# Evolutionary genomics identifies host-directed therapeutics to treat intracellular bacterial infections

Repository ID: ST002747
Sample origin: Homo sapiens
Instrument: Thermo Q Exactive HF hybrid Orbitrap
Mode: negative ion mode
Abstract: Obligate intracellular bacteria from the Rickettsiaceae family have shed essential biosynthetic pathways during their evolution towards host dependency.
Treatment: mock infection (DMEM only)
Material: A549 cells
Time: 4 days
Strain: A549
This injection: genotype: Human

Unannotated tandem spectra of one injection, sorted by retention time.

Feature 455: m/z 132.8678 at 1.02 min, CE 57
<80.105, 1>, <108.008, 1>, <126.899, 1>, <132.868, 100>.

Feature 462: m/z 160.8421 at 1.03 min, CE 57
<50.038, 85>, <50.722, 73>, <65.812, 77>, <75.376, 79>, <79.623, 100>, <83.596, 81>, <88.530, 76>, <96.967, 97>, <119.456, 86>.

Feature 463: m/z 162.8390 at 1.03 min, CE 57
<59.264, 100>, <87.925, 88>, <143.314, 79>, <162.838, 86>.

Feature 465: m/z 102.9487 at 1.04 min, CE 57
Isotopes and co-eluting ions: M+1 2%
<53.982, 13>, <73.830, 12>, <87.925, 100>.

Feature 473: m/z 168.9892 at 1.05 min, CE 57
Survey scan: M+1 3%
<125.097, 3>, <134.865, 1>, <168.989, 100>.

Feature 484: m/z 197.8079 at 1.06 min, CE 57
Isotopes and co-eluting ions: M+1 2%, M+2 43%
<160.842, 37>, <162.839, 100>, <197.808, 84>.

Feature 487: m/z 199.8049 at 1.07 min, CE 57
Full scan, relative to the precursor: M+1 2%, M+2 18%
<162.839, 98>, <164.836, 88>, <199.805, 100>.

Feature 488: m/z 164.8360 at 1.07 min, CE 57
<57.976, 2>, <116.996, 2>, <156.806, 1>, <164.836, 100>.

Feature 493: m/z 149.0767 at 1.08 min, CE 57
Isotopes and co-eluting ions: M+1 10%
<121.082, 2>, <130.060, 2>, <146.055, 1>, <149.077, 100>.

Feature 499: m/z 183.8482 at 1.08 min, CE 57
<57.976, 100>, <142.006, 3>, <183.848, 27>.

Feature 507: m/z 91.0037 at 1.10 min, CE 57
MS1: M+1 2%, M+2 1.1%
<58.938, 100>.

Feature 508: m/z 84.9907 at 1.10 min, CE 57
<51.434, 1>, <57.578, 1>, <69.647, 1>, <75.070, 1>, <84.991, 100>.

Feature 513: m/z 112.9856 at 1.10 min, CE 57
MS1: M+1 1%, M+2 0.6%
<68.996, 100>, <112.985, 4>.

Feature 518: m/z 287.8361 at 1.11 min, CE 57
<57.975, 81>, <84.891, 16>, <141.877, 13>, <146.943, 13>, <165.916, 14>, <229.861, 100>.

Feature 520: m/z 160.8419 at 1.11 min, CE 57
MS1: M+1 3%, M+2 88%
<160.802, 1>, <160.842, 100>, <160.874, 2>, <160.891, 1>, <161.060, 1>.

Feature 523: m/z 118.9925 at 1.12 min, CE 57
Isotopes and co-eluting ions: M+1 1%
<77.371, 20>, <81.011, 19>, <97.511, 20>, <118.992, 100>.

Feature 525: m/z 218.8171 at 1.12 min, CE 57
<57.976, 3>, <160.842, 100>, <160.876, 2>, <218.817, 14>.

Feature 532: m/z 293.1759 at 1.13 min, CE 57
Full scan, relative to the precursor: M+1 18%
<71.014, 8>, <96.960, 7>, <148.053, 12>, <185.918, 4>, <192.116, 8>, <205.123, 7>, <220.147, 40>, <221.155, 100>, <236.105, 74>, <293.176, 26>.

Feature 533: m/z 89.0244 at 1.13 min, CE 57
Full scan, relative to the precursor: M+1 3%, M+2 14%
<89.024, 100>.

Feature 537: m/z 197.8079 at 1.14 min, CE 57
<160.842, 37>, <162.839, 100>, <197.808, 78>.

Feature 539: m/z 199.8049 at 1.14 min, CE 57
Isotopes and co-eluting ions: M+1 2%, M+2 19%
<162.839, 81>, <164.836, 75>, <164.859, 2>, <199.805, 100>.

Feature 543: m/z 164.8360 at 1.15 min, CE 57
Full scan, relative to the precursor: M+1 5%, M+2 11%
<64.844, 1>, <72.770, 1>, <80.604, 1>, <83.998, 2>, <93.589, 1>, <102.328, 1>, <136.220, 1>, <139.372, 1>, <164.836, 100>.

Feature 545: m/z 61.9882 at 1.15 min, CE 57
<61.988, 100>.

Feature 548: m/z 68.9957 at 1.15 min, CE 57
<61.539, 2>, <68.996, 100>.

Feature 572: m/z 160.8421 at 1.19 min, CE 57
<160.800, 1>, <160.842, 100>, <160.875, 2>, <160.892, 1>.

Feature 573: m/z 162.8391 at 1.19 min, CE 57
<92.996, 2>, <118.992, 3>, <119.050, 1>, <142.993, 1>, <162.839, 100>.

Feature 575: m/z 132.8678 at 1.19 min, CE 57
<50.680, 2>, <54.851, 2>, <58.537, 2>, <71.880, 2>, <74.128, 3>, <80.356, 3>, <115.921, 3>, <132.868, 100>.

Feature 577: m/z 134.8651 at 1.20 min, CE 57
<101.322, 2>, <134.865, 100>.

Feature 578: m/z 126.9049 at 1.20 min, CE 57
<59.830, 1>, <126.905, 100>.

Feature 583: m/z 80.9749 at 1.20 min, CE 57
<63.421, 100>.

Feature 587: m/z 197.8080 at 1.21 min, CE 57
<160.842, 36>, <162.839, 100>, <197.808, 82>.

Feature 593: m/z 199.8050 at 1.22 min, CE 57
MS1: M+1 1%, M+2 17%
<162.839, 78>, <164.836, 72>, <199.805, 100>.

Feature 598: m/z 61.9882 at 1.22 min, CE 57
<61.988, 100>.

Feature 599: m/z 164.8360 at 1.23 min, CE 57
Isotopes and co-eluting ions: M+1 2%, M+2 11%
<79.957, 2>, <98.936, 1>, <102.078, 1>, <106.119, 1>, <121.066, 6>, <139.962, 1>, <164.836, 100>.

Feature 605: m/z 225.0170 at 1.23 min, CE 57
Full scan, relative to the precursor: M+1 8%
<87.009, 47>, <92.996, 60>, <102.940, 42>, <116.995, 44>, <178.834, 68>, <204.989, 100>.

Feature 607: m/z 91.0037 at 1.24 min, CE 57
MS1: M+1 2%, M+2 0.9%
<81.302, 100>.

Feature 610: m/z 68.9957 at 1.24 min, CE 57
<61.239, 3>, <64.767, 3>, <68.996, 100>.

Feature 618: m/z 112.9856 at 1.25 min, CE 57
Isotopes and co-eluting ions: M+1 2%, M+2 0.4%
<68.996, 100>, <112.986, 3>.

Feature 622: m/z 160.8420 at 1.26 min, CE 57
<160.801, 2>, <160.842, 100>, <160.874, 2>, <160.891, 1>.

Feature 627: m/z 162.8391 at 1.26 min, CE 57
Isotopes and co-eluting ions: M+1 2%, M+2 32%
<92.996, 2>, <118.993, 5>, <142.993, 1>, <162.839, 100>.

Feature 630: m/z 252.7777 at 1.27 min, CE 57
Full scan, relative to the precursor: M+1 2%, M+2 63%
<126.905, 100>, <252.778, 38>.

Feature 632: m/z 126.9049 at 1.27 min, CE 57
<126.874, 1>, <126.905, 100>, <126.929, 2>.

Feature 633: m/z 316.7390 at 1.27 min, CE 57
<126.905, 65>, <316.739, 100>.

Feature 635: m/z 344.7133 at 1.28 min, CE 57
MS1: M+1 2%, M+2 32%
<126.905, 100>, <344.713, 46>.

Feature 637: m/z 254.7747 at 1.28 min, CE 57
<126.905, 100>, <254.775, 47>.

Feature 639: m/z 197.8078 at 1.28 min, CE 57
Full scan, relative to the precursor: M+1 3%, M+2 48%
<160.842, 38>, <162.839, 100>, <197.808, 82>.

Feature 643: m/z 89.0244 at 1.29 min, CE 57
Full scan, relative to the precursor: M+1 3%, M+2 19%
<70.868, 5>, <89.024, 100>.

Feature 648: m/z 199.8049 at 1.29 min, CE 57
<147.840, 2>, <156.103, 7>, <162.798, 2>, <162.839, 81>, <164.836, 77>, <199.805, 100>.

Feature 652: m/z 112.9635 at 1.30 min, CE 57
<68.996, 100>.

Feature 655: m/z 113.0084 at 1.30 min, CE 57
<68.996, 100>.

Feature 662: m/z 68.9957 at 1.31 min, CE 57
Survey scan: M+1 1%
<68.996, 100>.

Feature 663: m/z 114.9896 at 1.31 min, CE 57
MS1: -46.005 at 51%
<68.996, 100>, <69.999, 3>, <114.990, 3>.

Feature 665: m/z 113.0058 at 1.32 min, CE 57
<68.996, 100>.

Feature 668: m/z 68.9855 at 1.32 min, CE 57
<68.996, 100>.

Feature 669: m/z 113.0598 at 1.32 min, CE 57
<68.996, 100>.

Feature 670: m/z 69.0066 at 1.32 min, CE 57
<68.996, 100>.

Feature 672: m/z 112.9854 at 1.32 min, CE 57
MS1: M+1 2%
<68.996, 100>, <112.986, 3>.

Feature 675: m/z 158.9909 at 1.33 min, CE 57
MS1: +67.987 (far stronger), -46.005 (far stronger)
<76.172, 100>.

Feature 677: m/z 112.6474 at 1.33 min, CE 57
<68.996, 100>.

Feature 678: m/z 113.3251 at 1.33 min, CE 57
<68.996, 100>.

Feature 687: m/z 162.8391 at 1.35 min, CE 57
<55.075, 1>, <92.996, 3>, <110.948, 1>, <118.992, 8>, <119.050, 2>, <162.839, 100>.

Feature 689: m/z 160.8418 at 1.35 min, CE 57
<61.846, 1>, <95.767, 1>, <160.842, 100>.

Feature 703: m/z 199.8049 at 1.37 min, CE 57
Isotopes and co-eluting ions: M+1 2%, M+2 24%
<79.957, 2>, <162.839, 91>, <164.836, 81>, <172.008, 2>, <199.805, 100>.

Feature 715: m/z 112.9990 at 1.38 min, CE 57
<68.996, 100>.

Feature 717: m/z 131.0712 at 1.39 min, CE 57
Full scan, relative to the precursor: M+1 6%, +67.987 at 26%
<59.014, 23>, <85.066, 92>, <89.022, 20>, <91.920, 24>, <131.071, 100>.

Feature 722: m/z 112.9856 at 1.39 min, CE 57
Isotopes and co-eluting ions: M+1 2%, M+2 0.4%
<68.996, 100>, <112.986, 4>.

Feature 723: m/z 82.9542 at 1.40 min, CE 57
<66.959, 12>, <82.954, 100>.

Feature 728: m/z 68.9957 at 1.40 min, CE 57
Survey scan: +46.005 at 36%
<54.332, 1>, <60.026, 1>, <68.996, 100>.

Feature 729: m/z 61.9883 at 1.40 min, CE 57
<61.988, 100>.

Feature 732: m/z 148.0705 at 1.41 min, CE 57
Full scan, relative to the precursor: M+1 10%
<65.998, 2>, <102.035, 1>, <120.076, 2>, <148.071, 100>.

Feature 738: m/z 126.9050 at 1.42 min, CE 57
<111.114, 1>, <126.905, 100>.

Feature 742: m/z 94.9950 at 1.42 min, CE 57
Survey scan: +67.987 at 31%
<51.617, 13>, <94.995, 100>.

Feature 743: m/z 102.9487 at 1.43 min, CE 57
<53.925, 54>, <57.016, 41>, <83.996, 46>, <87.925, 100>, <101.080, 45>.

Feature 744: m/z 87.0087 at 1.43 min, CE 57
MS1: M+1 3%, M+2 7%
<60.413, 48>, <87.009, 100>.

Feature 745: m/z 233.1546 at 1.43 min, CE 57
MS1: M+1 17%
<185.937, 4>, <233.155, 100>.

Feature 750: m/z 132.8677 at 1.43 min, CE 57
<70.514, 5>, <84.038, 5>, <85.868, 5>, <94.685, 5>, <106.716, 4>, <108.821, 5>, <111.375, 5>, <132.868, 100>.

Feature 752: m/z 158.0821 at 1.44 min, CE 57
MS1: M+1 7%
<51.456, 21>, <54.589, 24>, <67.251, 23>, <71.058, 25>, <80.762, 33>, <111.728, 30>, <114.063, 31>, <158.082, 100>.

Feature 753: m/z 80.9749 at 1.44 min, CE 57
<52.534, 77>, <62.012, 81>, <68.509, 100>, <71.647, 85>, <75.887, 78>, <76.569, 86>.

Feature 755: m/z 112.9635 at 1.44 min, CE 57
<68.996, 100>.

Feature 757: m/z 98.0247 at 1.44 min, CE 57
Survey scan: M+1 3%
<56.771, 44>, <68.994, 46>, <71.445, 40>, <98.025, 100>.

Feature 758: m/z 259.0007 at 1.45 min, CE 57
<259.001, 87>, <259.081, 66>, <302.700, 70>, <1377.138, 73>, <2019.855, 100>.

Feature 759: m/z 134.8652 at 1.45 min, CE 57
<54.054, 1>, <93.993, 2>, <99.114, 2>, <134.865, 100>.

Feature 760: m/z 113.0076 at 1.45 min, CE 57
<68.996, 100>.

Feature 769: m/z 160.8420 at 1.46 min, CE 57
<75.345, 3>, <78.618, 3>, <91.326, 3>, <108.268, 3>, <160.842, 100>.

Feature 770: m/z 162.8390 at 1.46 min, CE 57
<91.055, 4>, <92.996, 18>, <118.992, 21>, <142.992, 9>, <162.839, 100>.

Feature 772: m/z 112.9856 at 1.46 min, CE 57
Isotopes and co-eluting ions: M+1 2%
<68.996, 100>, <112.985, 4>.

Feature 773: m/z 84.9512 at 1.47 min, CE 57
<63.968, 1>, <68.956, 8>, <72.994, 2>, <84.951, 100>.

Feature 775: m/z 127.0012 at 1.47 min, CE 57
<51.068, 97>, <109.904, 100>.

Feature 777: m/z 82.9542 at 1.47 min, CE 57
<58.888, 1>, <66.959, 13>, <82.954, 100>.

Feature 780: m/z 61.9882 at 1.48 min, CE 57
<61.988, 100>.

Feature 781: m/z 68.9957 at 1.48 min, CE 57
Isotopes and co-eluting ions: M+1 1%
<58.272, 1>, <62.999, 1>, <68.996, 100>.

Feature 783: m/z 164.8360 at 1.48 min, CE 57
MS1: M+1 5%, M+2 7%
<56.942, 4>, <121.030, 5>, <147.045, 6>, <164.836, 100>.

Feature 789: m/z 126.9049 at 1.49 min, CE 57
<82.015, 1>, <88.068, 1>, <126.905, 100>.

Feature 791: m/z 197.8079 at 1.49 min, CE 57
<61.988, 22>, <103.977, 7>, <116.891, 5>, <130.011, 6>, <141.913, 6>, <153.900, 6>, <160.842, 31>, <162.839, 100>, <175.184, 5>, <197.808, 70>.

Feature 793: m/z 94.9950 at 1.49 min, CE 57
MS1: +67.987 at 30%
<58.136, 12>, <76.970, 17>, <85.600, 12>, <94.995, 100>.

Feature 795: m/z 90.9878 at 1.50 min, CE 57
<56.974, 70>, <68.008, 100>, <68.013, 73>, <68.018, 73>, <68.940, 98>, <74.036, 70>, <80.872, 70>, <87.901, 91>.

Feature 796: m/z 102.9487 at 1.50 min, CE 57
<63.073, 49>, <73.220, 42>, <77.504, 46>, <87.925, 100>, <98.562, 45>.

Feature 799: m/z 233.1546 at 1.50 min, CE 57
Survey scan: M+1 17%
<100.926, 5>, <197.150, 4>, <233.155, 100>.

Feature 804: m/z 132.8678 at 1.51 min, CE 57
<55.083, 3>, <75.927, 3>, <115.004, 4>, <132.868, 100>.

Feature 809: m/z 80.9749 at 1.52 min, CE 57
<66.244, 100>.

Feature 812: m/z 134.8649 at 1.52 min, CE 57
<61.645, 3>, <87.248, 3>, <87.327, 2>, <105.394, 3>, <121.777, 3>, <134.865, 100>.

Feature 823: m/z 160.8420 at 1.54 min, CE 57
<83.010, 1>, <89.101, 1>, <116.928, 2>, <120.991, 1>, <160.842, 100>.

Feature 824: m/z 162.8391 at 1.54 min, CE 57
<56.046, 1>, <92.996, 5>, <118.993, 7>, <142.993, 1>, <162.839, 100>.

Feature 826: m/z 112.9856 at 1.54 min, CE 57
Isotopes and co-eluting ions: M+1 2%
<68.996, 100>, <112.985, 4>.

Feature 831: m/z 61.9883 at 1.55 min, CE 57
<61.988, 100>.

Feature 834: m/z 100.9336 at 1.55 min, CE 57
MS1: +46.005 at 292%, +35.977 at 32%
<52.984, 10>, <57.034, 100>, <96.944, 11>, <100.933, 21>.

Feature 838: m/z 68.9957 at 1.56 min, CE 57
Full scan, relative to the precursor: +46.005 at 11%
<68.996, 100>.

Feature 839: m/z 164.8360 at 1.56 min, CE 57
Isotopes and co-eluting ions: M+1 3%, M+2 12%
<71.945, 2>, <121.029, 11>, <147.044, 4>, <164.836, 100>.

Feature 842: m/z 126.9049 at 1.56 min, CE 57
<109.100, 1>, <126.905, 100>.

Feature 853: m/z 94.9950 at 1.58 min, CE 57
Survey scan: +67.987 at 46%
<79.892, 19>, <94.995, 100>.

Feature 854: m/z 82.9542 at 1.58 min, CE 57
<57.087, 1>, <66.959, 10>, <82.954, 100>.

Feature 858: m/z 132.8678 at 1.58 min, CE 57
<115.921, 14>, <132.868, 100>.

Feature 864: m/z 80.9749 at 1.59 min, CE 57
<63.874, 100>, <66.250, 95>.

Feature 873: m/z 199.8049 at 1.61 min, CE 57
<99.926, 3>, <162.839, 88>, <164.836, 82>, <199.805, 100>.

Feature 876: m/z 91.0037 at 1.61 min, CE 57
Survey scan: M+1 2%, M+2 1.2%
<52.857, 77>, <62.648, 79>, <75.805, 100>.

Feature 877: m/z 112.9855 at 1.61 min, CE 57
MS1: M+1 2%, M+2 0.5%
<68.996, 100>, <112.986, 4>.

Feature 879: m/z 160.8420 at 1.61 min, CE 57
<99.926, 1>, <116.929, 1>, <160.842, 100>.

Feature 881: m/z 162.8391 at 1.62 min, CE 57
<92.996, 3>, <118.993, 4>, <142.993, 1>, <162.839, 100>.
